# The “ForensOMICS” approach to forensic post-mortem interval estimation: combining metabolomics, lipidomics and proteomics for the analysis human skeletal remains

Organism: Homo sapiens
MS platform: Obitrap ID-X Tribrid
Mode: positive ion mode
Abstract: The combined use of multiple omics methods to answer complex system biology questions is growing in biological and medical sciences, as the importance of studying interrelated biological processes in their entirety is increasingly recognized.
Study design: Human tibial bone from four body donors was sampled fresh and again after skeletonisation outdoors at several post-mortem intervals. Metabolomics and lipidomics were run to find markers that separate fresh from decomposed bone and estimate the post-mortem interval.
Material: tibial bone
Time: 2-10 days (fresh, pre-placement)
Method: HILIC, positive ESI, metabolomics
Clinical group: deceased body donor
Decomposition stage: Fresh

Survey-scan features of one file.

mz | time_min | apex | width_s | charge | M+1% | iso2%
295.1754 | 7.41 | 6.0e4 | 4 | - | - | -
570.2863 | 7.42 | 7.6e4 | 6 | 1 | 28 | -
615.3440 | 7.42 | 7.1e4 | 5 | - | - | -
129.1018 | 7.43 | 3.1e5 | 5 | - | - | -
385.2440 | 7.43 | 1.2e5 | 4 | - | - | -
229.1651 | 7.43 | 1.1e5 | 5 | - | - | -
476.2126 | 7.43 | 9.9e4 | 5 | - | - | -
123.0547 | 7.44 | 1.8e5 | 2 | - | - | -
387.2597 | 7.45 | 1.3e5 | 3 | - | - | -
582.2897 | 7.48 | 1.1e5 | 4 | 1 | 37 | -
270.1915 | 7.49 | 3.9e5 | 4 | 1 | 9 | -
143.1174 | 7.49 | 6.7e4 | 5 | - | - | -
200.1387 | 7.51 | 1.5e5 | 5 | - | - | -
274.1500 | 7.54 | 2.5e5 | 4 | - | - | -
638.9706 | 7.54 | 8.6e4 | 5 | - | - | -
371.2033 | 7.54 | 8.2e4 | 5 | - | - | -
373.2441 | 7.54 | 7.5e4 | 4 | - | - | -
491.2233 | 7.54 | 6.8e4 | 5 | - | - | -
778.5442 | 7.54 | 6.7e4 | 5 | - | - | -
567.6938 | 7.54 | 6.3e4 | 2 | - | - | -
688.4332 | 7.54 | 5.9e4 | 12 | - | - | -
758.3690 | 7.56 | 1.5e5 | 5 | 1 | 51 | -
735.2935 | 7.57 | 1.9e5 | 5 | 1 | 41 | -
442.2286 | 7.57 | 7.4e4 | 5 | - | - | -
243.1819 | 7.57 | 5.8e4 | 5 | - | - | -
766.2228 | 7.58 | 1.2e5 | 4 | - | - | -
463.2539 | 7.59 | 6.5e4 | 7 | - | - | -
164.1275 | 7.61 | 3.7e5 | 5 | - | - | -
157.1078 | 7.61 | 6.7e4 | 5 | - | - | -
274.1387 | 7.62 | 1.2e5 | 4 | - | - | -
509.3330 | 7.62 | 1.1e5 | 5 | 1 | 32 | -
242.1854 | 7.62 | 9.7e4 | 4 | - | - | -
140.0813 | 7.62 | 7.3e4 | 5 | - | - | -
681.3724 | 7.62 | 6.1e4 | 3 | 2 | 55 | -
173.4603 | 7.63 | 1.5e5 | 6 | - | - | -
174.0380 | 7.63 | 1.5e5 | 4 | - | - | -
115.0861 | 7.65 | 3.0e5 | 6 | - | - | -
145.1330 | 7.65 | 1.9e5 | 5 | - | - | -
703.3382 | 7.65 | 7.0e4 | 5 | - | - | -
306.8910 | 7.67 | 1.3e5 | 37 | - | - | -
284.1706 | 7.67 | 1.5e5 | 3 | - | - | -
185.1278 | 7.68 | 3.7e5 | 5 | 1 | 9 | -
256.1758 | 7.68 | 3.2e5 | 4 | - | - | -
194.1169 | 7.68 | 1.4e5 | 28 | - | - | -
665.9183 | 7.68 | 1.4e5 | 4 | - | - | -
541.2717 | 7.68 | 1.3e5 | 3 | - | - | -
498.2180 | 7.68 | 1.1e5 | 5 | - | - | -
662.3123 | 7.68 | 9.1e4 | 6 | 1 | 36 | -
841.5209 | 7.68 | 8.4e4 | 4 | - | - | -
401.2612 | 7.68 | 8.2e4 | 6 | - | - | -
788.6059 | 7.68 | 8.0e4 | 5 | - | - | -
721.5045 | 7.68 | 7.5e4 | 7 | - | - | -
793.0624 | 7.68 | 6.7e4 | 4 | - | - | -
237.1337 | 7.68 | 6.3e4 | 5 | - | - | -
470.2347 | 7.68 | 6.3e4 | 5 | - | - | -
367.1607 | 7.70 | 2.9e5 | 5 | 1 | 17 | -
603.1604 | 7.70 | 1.9e5 | 5 | 1 | 35 | -
296.1230 | 7.70 | 9.0e4 | 5 | - | - | -
295.1390 | 7.70 | 6.2e4 | 5 | - | - | -
129.1017 | 7.70 | 6.0e4 | 6 | - | - | -
442.2398 | 7.71 | 2.8e5 | 5 | 1 | 18 | -
173.4603 | 7.71 | 1.4e5 | 5 | - | - | -
594.2128 | 7.71 | 1.3e5 | 5 | - | - | -
315.2128 | 7.71 | 1.2e5 | 4 | - | - | -
475.2176 | 7.71 | 9.4e4 | 5 | - | - | -
336.1347 | 7.71 | 6.5e4 | 4 | - | - | -
125.9858 | 7.71 | 6.2e4 | 35 | - | - | -
235.1181 | 7.73 | 3.5e5 | 5 | 1 | 11 | -
297.1911 | 7.73 | 2.1e5 | 5 | - | - | -
210.1230 | 7.74 | 1.1e5 | 5 | - | - | -
328.1605 | 7.76 | 6.3e4 | 10 | - | - | -
540.2761 | 7.77 | 6.5e4 | 8 | - | - | -
118.0857 | 7.78 | 2.3e5 | 5 | - | - | -
242.1854 | 7.78 | 1.5e5 | 4 | - | - | -
180.1013 | 7.78 | 6.9e4 | 5 | - | - | -
304.1757 | 7.81 | 9.6e4 | 5 | - | - | -
131.1174 | 7.81 | 8.9e4 | 5 | - | - | -
430.2645 | 7.82 | 8.5e4 | 5 | - | - | -
288.1908 | 7.84 | 1.5e5 | 5 | 1 | 13 | -
548.2939 | 7.85 | 6.0e4 | 4 | - | - | -
611.3125 | 7.86 | 6.9e4 | 6 | - | - | -
159.1122 | 7.87 | 1.2e5 | 4 | - | - | -
240.1333 | 7.87 | 1.1e5 | 4 | - | - | -
173.4618 | 7.87 | 9.9e4 | 5 | - | - | -
383.1920 | 7.87 | 7.2e4 | 5 | - | - | -
300.1543 | 7.87 | 7.0e4 | 5 | - | - | -
345.1871 | 7.87 | 7.0e4 | 6 | - | - | -
246.1439 | 7.87 | 6.8e4 | 3 | - | - | -
313.1495 | 7.88 | 1.9e5 | 4 | - | - | -
189.0863 | 7.88 | 1.2e5 | 3 | - | - | -
231.1825 | 7.88 | 8.4e4 | 4 | - | - | -
524.2966 | 7.88 | 7.3e4 | 4 | - | - | -
484.2388 | 7.88 | 7.0e4 | 5 | - | - | -
443.2236 | 7.88 | 6.5e4 | 3 | - | - | -
130.0494 | 7.89 | 8.9e4 | 4 | - | - | -
942.4682 | 7.89 | 8.1e4 | 3 | 1 | 43 | -
147.0759 | 7.92 | 8.9e4 | 5 | - | - | -
391.0530 | 7.94 | 2.6e5 | 5 | - | - | -
874.0701 | 7.94 | 9.8e4 | 6 | - | - | -
873.0719 | 7.94 | 9.2e4 | 6 | - | - | -
344.0405 | 7.94 | 6.2e4 | 5 | - | - | -
871.0750 | 7.94 | 6.0e4 | 5 | - | - | -
287.0431 | 7.95 | 4.0e5 | 5 | - | - | -
283.0490 | 7.95 | 4.0e5 | 5 | - | - | -
717.0587 | 7.95 | 3.4e5 | 5 | 1 | 8 | 38
446.0527 | 7.95 | 3.2e5 | 5 | - | - | -
709.0706 | 7.95 | 2.9e5 | 5 | 1 | 14 | -
444.0557 | 7.95 | 2.8e5 | 5 | 1 | 15 | -
342.0435 | 7.95 | 2.7e5 | 5 | - | - | -
393.0500 | 7.95 | 2.5e5 | 5 | - | - | -
177.0429 | 7.95 | 2.2e5 | 5 | - | - | -
499.0556 | 7.95 | 2.2e5 | 5 | 1 | 10 | 78
448.0497 | 7.95 | 2.1e5 | 5 | - | - | -
179.0399 | 7.95 | 2.1e5 | 5 | - | - | -
552.0584 | 7.95 | 2.0e5 | 6 | - | - | -
497.0587 | 7.95 | 1.8e5 | 5 | 1 | 8 | -
553.0569 | 7.95 | 1.7e5 | 5 | - | - | -
554.0554 | 7.95 | 1.7e5 | 6 | 1 | 45 | 37
395.0468 | 7.95 | 1.6e5 | 5 | - | - | -
289.0401 | 7.95 | 1.4e5 | 5 | - | - | -
389.0559 | 7.95 | 1.1e5 | 5 | - | - | -
551.0598 | 7.95 | 1.1e5 | 6 | - | - | -
442.0587 | 7.95 | 1.1e5 | 5 | - | - | -
450.0468 | 7.95 | 1.0e5 | 5 | - | - | -
875.0687 | 7.95 | 1.0e5 | 5 | 1 | 67 | 40
550.0615 | 7.95 | 9.4e4 | 5 | - | - | -
605.0614 | 7.95 | 8.9e4 | 5 | 1 | 36 | 86
872.0734 | 7.95 | 8.5e4 | 5 | - | - | -
707.0736 | 7.95 | 7.1e4 | 5 | - | - | -
232.0429 | 7.95 | 6.9e4 | 5 | - | - | -
339.0475 | 7.95 | 6.5e4 | 5 | - | - | -
181.0369 | 7.96 | 7.3e4 | 5 | - | - | -
503.0498 | 7.96 | 7.0e4 | 5 | - | - | -
256.1758 | 7.99 | 1.1e5 | 5 | - | - | -
157.1079 | 7.99 | 6.6e4 | 5 | - | - | -
645.9654 | 8.00 | 1.3e5 | 5 | - | - | -
643.4039 | 8.00 | 7.5e4 | 5 | - | - | -
173.4590 | 8.00 | 6.0e4 | 2 | - | - | -
583.3223 | 8.02 | 3.2e5 | 4 | 1 | 31 | 6
229.1539 | 8.02 | 7.7e4 | 5 | - | - | -
535.3986 | 8.02 | 7.5e4 | 8 | - | - | -
328.2320 | 8.02 | 6.3e4 | 2 | - | - | -
118.0858 | 8.03 | 3.0e5 | 5 | - | - | -
145.0967 | 8.03 | 3.0e5 | 6 | - | - | -
681.4921 | 8.03 | 2.4e5 | 5 | 1 | 32 | -
725.5185 | 8.03 | 2.1e5 | 5 | 1 | 34 | -
601.3330 | 8.03 | 1.9e5 | 4 | 1 | 34 | -
476.3054 | 8.03 | 1.8e5 | 5 | 1 | 24 | -
571.4271 | 8.03 | 1.7e5 | 6 | - | - | -
747.5316 | 8.03 | 1.5e5 | 5 | 1 | 37 | -
520.3313 | 8.03 | 1.4e5 | 5 | 1 | 23 | -
770.0460 | 8.03 | 1.2e5 | 5 | 2 | 51 | -
791.5577 | 8.03 | 1.1e5 | 6 | 2 | 80 | -
159.1123 | 8.03 | 1.1e5 | 4 | - | - | -
564.3572 | 8.03 | 1.0e5 | 5 | 1 | 29 | -
608.3833 | 8.03 | 9.5e4 | 6 | 1 | 24 | -
203.1384 | 8.03 | 9.3e4 | 5 | - | - | -
813.5705 | 8.03 | 8.2e4 | 4 | 1 | 45 | -
652.4096 | 8.03 | 7.1e4 | 5 | - | - | -
756.0304 | 8.03 | 6.7e4 | 7 | - | - | -
835.5833 | 8.03 | 6.6e4 | 5 | 2 | 77 | -
904.6902 | 8.03 | 6.0e4 | 6 | 1 | 43 | -
593.4405 | 8.04 | 2.3e5 | 5 | - | - | -
703.5054 | 8.04 | 1.9e5 | 6 | 2 | 98 | -
123.0548 | 8.04 | 1.7e5 | 4 | - | - | -
615.9550 | 8.04 | 1.5e5 | 5 | 2 | 45 | -
120.0800 | 8.04 | 1.5e5 | 3 | - | - | -
549.9161 | 8.04 | 1.1e5 | 5 | 2 | 43 | -
733.5160 | 8.04 | 8.5e4 | 5 | 2 | 115 | -
667.9787 | 8.04 | 8.5e4 | 7 | - | - | -
184.9849 | 8.04 | 8.4e4 | 6 | - | - | -
712.0045 | 8.04 | 8.3e4 | 5 | 2 | 48 | -
665.4173 | 8.04 | 6.9e4 | 6 | - | - | -
513.3856 | 8.04 | 6.9e4 | 5 | 2 | 53 | -
140.0813 | 8.05 | 2.0e5 | 4 | - | - | -
129.1018 | 8.05 | 9.9e4 | 5 | - | - | -
114.0545 | 8.05 | 7.9e4 | 4 | - | - | -
557.9133 | 8.05 | 7.8e4 | 5 | - | - | -
687.4304 | 8.05 | 6.9e4 | 5 | - | - | -
326.3771 | 8.05 | 6.4e4 | 6 | - | - | -
468.2806 | 8.05 | 6.3e4 | 3 | - | - | -
216.1700 | 8.05 | 6.0e4 | 4 | - | - | -
297.1314 | 8.06 | 1.7e5 | 2 | - | - | -
112.8953 | 8.06 | 2.4e5 | 3 | - | - | -
217.0964 | 8.06 | 1.8e5 | 8 | 1 | 20 | -
264.8437 | 8.06 | 1.1e5 | 2 | - | - | -
114.8924 | 8.06 | 6.6e4 | 4 | - | - | -
696.3656 | 8.06 | 6.4e4 | 5 | - | - | -
280.8175 | 8.07 | 1.7e5 | 6 | - | - | -
282.8150 | 8.07 | 1.2e5 | 6 | - | - | -
532.7009 | 8.07 | 1.2e5 | 6 | - | - | -
534.6988 | 8.08 | 9.3e4 | 6 | - | - | -
355.1371 | 8.08 | 6.6e4 | 3 | - | - | -
448.7402 | 8.08 | 6.6e4 | 6 | - | - | -
330.2125 | 8.08 | 6.3e4 | 5 | - | - | -
121.0836 | 8.09 | 2.1e5 | 3 | - | - | -
169.0754 | 8.09 | 1.1e5 | 12 | 1 | 16 | -
626.6904 | 8.10 | 2.0e5 | 5 | - | - | -
794.6126 | 8.10 | 1.6e5 | 5 | - | - | -
628.6889 | 8.10 | 1.3e5 | 5 | - | - | -
